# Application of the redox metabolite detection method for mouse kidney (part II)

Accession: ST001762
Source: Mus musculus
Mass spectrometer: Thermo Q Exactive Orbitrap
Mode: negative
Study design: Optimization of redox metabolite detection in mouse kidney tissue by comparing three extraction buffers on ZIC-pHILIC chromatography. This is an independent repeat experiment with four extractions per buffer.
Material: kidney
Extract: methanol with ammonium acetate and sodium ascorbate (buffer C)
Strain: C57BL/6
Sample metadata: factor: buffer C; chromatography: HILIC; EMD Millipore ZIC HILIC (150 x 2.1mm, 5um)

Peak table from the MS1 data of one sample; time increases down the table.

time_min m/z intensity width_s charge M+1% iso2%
1.92 893.578 2.7e5 14 - - -
1.92 486.183 2.4e5 4 - - -
1.92 213.186 2.4e5 14 - - -
1.92 474.689 2.3e5 5 - - -
1.92 96.287 2.3e5 16 - - -
1.92 323.259 2.2e5 7 - - -
1.92 96.970 1.9e5 6 - - -
1.92 94.734 1.7e5 10 - - -
1.92 293.212 1.7e5 4 - - -
1.92 346.169 1.6e5 9 - - -
1.92 267.143 1.5e5 11 - - -
1.92 790.578 1.5e5 6 - - -
1.95 846.592 5.4e5 25 1 57 -
1.95 294.207 4.7e5 6 - - -
1.95 845.579 4.3e5 22 - - -
1.95 568.269 4.0e5 11 1 26 -
1.95 871.594 3.9e5 19 - - -
1.95 644.294 3.7e5 13 1 33 -
1.95 269.212 3.3e5 9 - - -
1.95 221.155 2.9e5 4 - - -
1.95 838.565 2.7e5 9 - - -
1.95 243.196 1.9e5 12 - - -
1.95 461.682 1.6e5 12 - - -
1.95 291.124 1.5e5 7 - - -
1.95 522.283 1.3e5 10 - - -
1.95 267.196 1.3e5 6 - - -
1.95 361.239 1.2e5 9 - - -
1.95 93.620 1.1e5 9 - - -
1.95 699.499 1.0e5 8 - - -
1.95 327.181 9.7e4 6 - - -
1.95 286.225 9.2e4 7 - - -
1.96 615.461 8.8e4 10 - - -
1.97 621.307 7.0e5 12 - - -
1.97 244.138 5.6e5 9 - - -
1.97 239.060 4.3e5 19 - - -
1.97 130.931 3.7e5 44 - - -
1.97 235.170 3.2e5 12 - - -
1.97 315.290 3.1e5 12 - - -
1.97 826.562 2.8e5 14 - - -
1.97 254.176 2.7e5 8 - - -
1.97 740.523 2.2e5 17 - - -
1.97 251.129 2.1e5 8 - - -
1.97 617.477 1.9e5 10 - - -
1.97 473.682 1.7e5 12 - - -
1.97 240.106 1.4e5 9 - - -
1.97 218.986 1.3e5 6 - - -
1.97 332.154 1.2e5 6 - - -
1.97 282.208 1.2e5 6 - - -
1.97 256.192 1.2e5 6 - - -
1.97 90.953 1.0e5 7 - - -
1.97 386.238 8.6e4 3 - - -
1.97 312.255 8.4e4 3 - - -
1.97 465.155 8.4e4 4 - - -
1.99 313.239 2.3e5 7 - - -
1.99 280.059 2.2e5 16 - - -
1.99 299.202 2.0e5 9 - - -
1.99 377.070 1.2e5 6 - - -
1.99 544.268 7.9e5 10 1 32 -
1.99 385.224 7.7e5 9 1 21 -
1.99 197.155 5.1e5 9 - - -
1.99 261.646 2.5e5 4 - - -
1.99 288.127 2.5e5 8 - - -
1.99 195.139 1.8e5 7 - - -
1.99 299.144 1.2e5 8 - - -
1.99 84.843 1.1e5 16 - - -
1.99 621.335 9.0e4 3 - - -
1.99 247.170 8.6e4 9 - - -
1.99 697.483 8.4e4 9 1 71 -
1.99 460.297 7.7e4 6 - - -
2.01 620.295 6.6e5 13 - - -
2.01 296.187 1.2e5 5 - - -
2.02 240.160 6.8e5 9 - - -
2.02 462.299 4.3e5 13 - - -
2.02 464.315 3.5e5 19 - - -
2.02 595.290 3.3e5 12 - - -
2.02 343.261 2.9e5 9 1 6 -
2.02 185.112 2.7e5 195 - - -
2.02 348.149 2.3e5 7 - - -
2.02 597.305 2.3e5 10 1 40 -
2.02 614.458 2.1e5 15 - - -
2.02 242.122 2.1e5 7 - - -
2.02 213.150 1.9e5 10 - - -
2.02 211.170 1.9e5 6 - - -
2.02 294.179 1.9e5 35 - - -
2.02 528.273 1.8e5 7 - - -
2.02 237.150 1.6e5 12 - - -
2.02 287.143 1.6e5 7 - - -
2.02 552.273 1.6e5 10 - - -
2.02 132.929 1.6e5 35 - - -
2.02 610.375 1.5e5 12 - - -
2.02 770.517 1.4e5 7 - - -
2.02 258.153 1.2e5 7 - - -
2.02 193.123 1.2e5 7 - - -
2.02 345.149 1.1e5 4 - - -
2.02 260.096 1.0e5 9 - - -
2.02 486.690 8.7e4 6 - - -
2.02 512.359 8.2e4 10 - - -
2.04 616.473 3.6e5 38 - - -
2.04 601.327 2.6e5 16 - - -
2.04 230.122 1.8e5 8 - - -
2.04 622.310 1.7e5 13 1 26 -
2.04 629.331 6.8e5 13 1 35 11
2.04 371.208 5.8e5 9 1 22 -
2.04 238.145 4.3e5 8 1 19 -
2.04 765.572 3.9e5 42 - - -
2.04 486.344 3.5e5 16 1 33 -
2.04 183.139 3.4e5 10 - - -
2.04 496.268 3.2e5 12 1 24 32
2.04 228.160 3.0e5 7 - - -
2.04 241.181 2.5e5 8 - - -
2.04 252.160 2.2e5 9 - - -
2.04 598.373 2.1e5 8 1 29 -
2.04 255.160 1.9e5 9 - - -
2.04 261.007 1.7e5 6 - - -
2.04 266.140 1.6e5 9 - - -
2.04 481.236 1.5e5 16 - - -
2.04 213.604 1.4e5 9 - - -
2.04 450.207 1.3e5 7 - - -
2.04 181.123 1.3e5 6 - - -
2.04 272.187 1.2e5 9 - - -
2.04 877.584 1.2e5 6 - - -
2.04 311.223 1.0e5 10 - - -
2.04 369.220 9.7e4 10 - - -
2.04 300.994 9.3e4 6 - - -
2.04 319.192 7.9e4 9 - - -
2.04 337.311 7.8e4 6 - - -
2.06 463.283 2.6e5 19 - - -
2.06 258.117 2.3e5 13 - - -
2.06 608.358 1.2e5 13 - - -
2.07 185.155 7.8e5 12 - - -
2.07 476.279 7.4e5 15 1 25 -
2.07 151.040 4.3e5 19 - - -
2.07 273.128 3.5e5 8 - - -
2.07 427.213 2.6e5 10 1 29 -
2.07 216.106 2.2e5 9 - - -
2.07 508.327 1.8e5 13 1 42 -
2.07 404.761 1.7e5 6 - - -
2.07 250.145 1.7e5 9 - - -
2.07 460.283 1.5e5 12 1 49 -
2.07 790.542 1.4e5 10 - - -
2.07 256.101 1.4e5 9 - - -
2.07 179.108 1.1e5 7 - - -
2.07 642.487 9.2e4 9 - - -
2.07 471.312 8.2e4 16 - - -
2.07 238.128 7.9e4 3 - - -
2.09 606.342 3.8e5 17 1 37 -
2.09 386.212 3.2e5 8 - - -
2.09 612.391 2.6e5 14 1 36 -
2.09 453.282 7.3e5 15 - - -
2.09 436.284 7.2e5 12 - - -
2.09 433.236 7.2e5 16 - - -
2.09 213.103 5.8e5 10 - - -
2.09 239.165 5.0e5 10 1 24 -
2.09 570.342 4.7e5 16 1 33 11
2.09 270.117 4.2e5 9 - - -
2.09 185.118 3.6e5 12 - - -
2.09 488.359 2.5e5 14 - - -
2.09 270.171 2.1e5 9 - - -
2.09 522.356 1.7e5 15 - - -
2.09 315.175 1.5e5 8 - - -
2.09 224.129 1.4e5 10 - - -
2.09 495.329 1.2e5 16 - - -
2.09 463.302 1.2e5 17 - - -
2.09 482.289 1.2e5 12 - - -
2.09 225.150 1.1e5 7 - - -
2.09 223.134 1.1e5 4 - - -
2.09 350.164 1.1e5 9 - - -
2.09 789.531 1.0e5 7 - - -
2.09 570.378 9.6e4 19 - - -
2.09 211.134 9.5e4 6 - - -
2.09 87.009 9.4e4 9 - - -
2.09 465.319 9.4e4 10 - - -
2.09 518.325 9.0e4 12 - - -
2.09 246.117 8.5e4 9 - - -
2.09 569.367 8.0e4 19 - - -
2.11 556.363 9.5e4 7 - - -
2.11 327.139 2.8e5 9 1 19 -
2.11 484.328 2.8e5 13 - - -
2.11 167.108 2.6e5 10 - - -
2.11 180.019 1.7e5 16 - - -
2.11 290.117 1.6e5 13 - - -
2.11 253.145 1.4e5 13 - - -
2.11 214.145 1.4e5 9 - - -
2.11 387.203 1.3e5 8 - - -
2.11 768.551 1.2e5 9 - - -
2.11 468.250 1.2e5 15 - - -
2.11 152.995 8.7e4 10 - - -
2.11 349.003 8.6e4 9 - - -
2.13 459.252 2.2e5 16 1 39 -
2.13 556.372 1.9e5 15 - - -
2.13 454.284 1.3e5 10 - - -
2.13 438.300 1.2e5 16 - - -
2.13 387.255 1.1e5 12 - - -
2.13 271.120 7.8e4 8 - - -
2.14 568.363 2.7e5 16 - - -
2.14 434.239 2.6e5 13 - - -
2.14 212.129 2.2e5 10 - - -
2.14 261.149 2.0e5 16 - - -
2.14 602.310 1.4e5 13 - - -
2.14 166.040 1.4e5 6 - - -
2.14 290.618 1.3e5 6 - - -
2.14 315.138 1.1e5 6 - - -
2.14 437.286 1.0e5 13 - - -
2.14 579.313 9.9e4 3 - - -
2.14 492.310 9.5e4 7 - - -
2.14 225.125 9.3e4 7 - - -
2.14 419.257 9.0e4 9 - - -
2.14 596.293 8.0e4 4 - - -
2.14 170.127 8.0e4 6 - - -
2.16 244.155 5.4e5 8 - - -
2.16 461.267 1.2e5 13 - - -
2.16 202.091 7.5e5 10 - - -
2.16 460.328 6.7e5 15 1 23 -
2.16 494.325 5.3e5 16 - - -
2.16 554.312 4.8e5 16 1 30 -
2.16 183.103 4.5e5 9 - - -
2.16 333.008 3.6e5 9 1 19 -
2.16 343.192 3.5e5 12 1 19 -
2.16 540.330 3.3e5 13 1 24 -
2.16 210.114 2.7e5 9 - - -
2.16 412.117 2.7e5 10 - - -
2.16 457.235 2.2e5 17 1 40 -
2.16 395.257 2.1e5 16 - - -
2.16 316.042 1.9e5 8 - - -
2.16 398.328 1.7e5 15 - - -
2.16 464.279 1.5e5 10 - - -
2.16 989.663 1.5e5 10 - - -
2.16 458.313 1.2e5 10 1 38 -
2.16 485.331 1.0e5 13 - - -
2.16 566.347 1.0e5 12 - - -
2.16 407.221 9.0e4 12 - - -
2.16 450.263 8.2e4 13 - - -
2.16 489.362 8.1e4 4 - - -
2.19 155.108 4.4e5 12 - - -
2.19 431.218 2.3e5 17 1 31 -
2.19 395.054 2.1e5 10 1 12 31
2.19 287.198 1.8e5 7 - - -
2.19 197.987 1.8e5 63 - - -
2.19 290.143 1.7e5 6 - - -
2.19 127.113 1.4e5 9 - - -
2.19 179.056 1.2e5 23 - - -
2.19 544.352 1.1e5 10 - - -
2.19 414.114 1.0e5 8 - - -
2.19 250.064 1.0e5 4 - - -
2.19 171.066 9.1e4 19 - - -
2.19 640.310 8.6e4 16 1 27 -
2.21 96.977 3.4e5 89 - - -
2.21 436.256 3.2e5 15 - - -
2.21 114.936 2.6e5 36 - - -
2.21 578.310 2.2e5 15 - - -
2.21 369.313 1.6e5 9 - - -
2.21 542.311 1.5e5 10 - - -
2.21 229.145 1.2e5 9 - - -
2.21 432.297 1.2e5 12 - - -
2.21 337.123 1.0e5 7 - - -
2.21 405.263 8.5e4 4 - - -
2.21 347.223 8.4e4 20 - - -
2.23 543.350 4.2e5 17 - - -
2.23 233.075 1.7e5 10 - - -
2.24 242.176 3.6e5 8 - - -
2.24 257.096 2.8e5 8 - - -
2.24 303.139 2.5e5 6 - - -
2.24 200.075 1.8e5 9 - - -
2.24 361.202 1.8e5 9 1 26 -
2.24 153.992 1.2e5 16 - - -
2.24 639.399 1.1e5 15 - - -
2.24 239.048 1.1e5 10 - - -
2.24 879.600 1.0e5 10 - - -
2.24 768.551 8.3e4 12 - - -
2.25 276.127 1.1e5 11 - - -
2.26 141.092 2.9e5 15 - - -
2.26 345.208 2.5e5 12 1 28 -
2.26 373.151 1.7e5 6 - - -
2.26 199.134 1.5e5 15 - - -
2.26 125.097 1.4e5 7 - - -
2.26 298.979 7.7e4 7 - - -
2.28 277.156 2.4e5 9 1 6 -
2.28 305.161 7.0e5 8 1 17 -
2.28 245.096 4.1e5 9 1 15 -
2.28 187.007 3.7e5 9 - - -
2.28 188.075 2.2e5 10 - - -
2.28 359.187 1.7e5 8 1 22 -
2.28 342.285 1.5e5 9 - - -
2.28 243.081 1.3e5 6 - - -
2.28 528.294 1.2e5 13 - - -
2.28 116.934 1.1e5 19 - - -
2.28 405.620 1.0e5 6 - - -
2.28 196.098 8.3e4 6 - - -
2.30 320.151 1.9e5 8 - - -
2.31 256.155 3.9e5 11 1 15 -
2.31 159.103 2.7e5 16 - - -
2.31 252.080 1.5e5 7 - - -
2.31 246.992 1.5e5 7 - - -
2.31 239.129 1.2e5 15 - - -
2.31 514.284 1.0e5 7 - - -
2.31 207.058 9.7e4 9 - - -
2.31 147.030 9.5e4 13 - - -
2.31 145.051 8.4e4 10 - - -
2.33 398.102 6.8e5 8 1 22 31
2.33 341.281 6.2e5 11 - - -
2.33 252.043 1.2e5 6 - - -
2.33 321.095 1.2e5 8 - - -
2.33 243.171 6.2e5 9 1 10 3
2.33 254.140 3.5e5 12 1 23 -
2.33 136.040 2.8e5 9 - - -
2.33 143.071 1.2e5 23 - - -
2.33 169.098 9.6e4 15 - - -
2.33 145.123 8.8e4 6 - - -
2.33 284.150 8.4e4 7 - - -
2.33 233.122 7.8e4 7 - - -
2.36 268.155 4.6e5 6 1 14 -
2.36 113.097 3.1e5 9 - - -
2.36 249.070 2.0e5 12 - - -
2.36 170.028 1.7e5 13 - - -
2.36 218.049 1.5e5 9 - - -
2.36 123.082 1.2e5 9 - - -
2.36 848.605 8.9e4 12 - - -
2.36 211.098 8.9e4 6 - - -
2.36 411.133 8.3e4 7 - - -
2.38 311.081 1.1e5 7 - - -
2.38 145.077 6.3e5 12 - - -
2.38 204.070 3.7e5 4 - - -
2.38 212.093 1.7e5 10 - - -
2.38 390.171 1.3e5 6 - - -
2.41 391.604 1.4e5 6 - - -
2.41 379.060 1.3e5 6 - - -
2.41 313.250 1.2e5 7 - - -
2.41 265.119 1.2e5 6 - - -
2.41 182.010 1.0e5 145 - - -
2.41 271.155 9.2e4 14 - - -
2.41 261.127 9.1e4 10 - - -
2.41 365.234 8.5e4 9 - - -
2.43 415.234 1.5e5 8 1 10 -
2.43 278.107 1.2e5 6 - - -
2.43 174.059 7.6e5 7 - - -
2.43 221.037 6.6e5 11 1 12 35
2.43 227.165 5.8e5 6 1 13 -
2.43 182.046 3.9e5 7 - - -
2.43 157.087 3.3e5 15 - - -
2.43 329.668 2.7e5 5 2 42 -
2.43 273.091 2.5e5 6 - - -
2.43 216.070 2.5e5 9 - - -
2.43 235.121 2.2e5 5 - - -
2.43 197.093 2.2e5 6 - - -
2.43 239.997 2.1e5 8 - - -
2.43 332.165 1.9e5 6 - - -
2.43 162.023 1.8e5 15 - - -
2.43 415.198 1.7e5 5 - - -
2.43 442.091 1.7e5 6 - - -
2.43 240.124 1.6e5 17 - - -
2.43 169.087 1.5e5 25 - - -
2.43 163.077 1.5e5 7 - - -
2.43 263.140 1.5e5 7 - - -
2.43 363.218 1.5e5 7 - - -
2.43 132.049 1.3e5 12 - - -
2.43 236.042 1.3e5 7 - - -
2.43 127.076 1.3e5 63 - - -
2.43 262.112 1.2e5 6 - - -
2.43 349.239 1.1e5 8 - - -
2.43 398.138 1.0e5 8 - - -
2.43 182.989 9.8e4 12 - - -
2.43 536.654 9.8e4 4 - - -
2.43 297.171 9.5e4 4 - - -
2.43 333.032 9.4e4 6 - - -
2.43 440.109 9.3e4 4 - - -
2.43 199.098 9.3e4 28 - - -
2.43 872.602 9.2e4 7 - - -
2.43 373.224 9.1e4 4 - - -
2.43 313.166 8.4e4 6 - - -
2.43 266.140 8.3e4 3 - - -
2.43 304.122 8.1e4 6 - - -
2.43 316.167 8.0e4 4 - - -
2.43 291.125 7.9e4 10 - - -
2.45 513.665 5.1e5 6 2 42 -
2.45 433.208 1.6e5 6 - - -
2.45 537.161 1.1e5 6 - - -
2.45 273.128 1.1e5 5 - - -
2.45 389.218 1.0e5 6 - - -
2.45 314.107 9.1e4 6 - - -
2.46 525.664 6.8e5 6 2 65 -
2.46 193.035 6.7e5 6 - - -
2.46 399.086 5.1e5 5 1 22 36
2.46 525.161 4.4e5 6 - - -
2.46 112.986 3.7e5 12 - - -
2.46 514.673 3.6e5 6 2 44 -
2.46 513.161 3.6e5 4 - - -
2.46 149.061 3.4e5 6 - - -
2.46 401.219 3.2e5 7 1 21 -
2.46 344.537 2.9e5 6 2 27 -
2.46 273.171 2.6e5 4 - - -
2.46 313.119 2.5e5 15 - - -
2.46 263.053 2.5e5 3 - - -
2.46 154.087 2.4e5 28 - - -
2.46 160.077 2.3e5 4 - - -
2.46 300.193 2.2e5 3 - - -
2.46 384.596 2.1e5 4 2 28 -
2.46 387.203 2.1e5 4 1 15 -
2.46 187.134 2.0e5 10 - - -
2.46 515.680 1.8e5 6 - - -
2.46 226.028 1.8e5 3 - - -
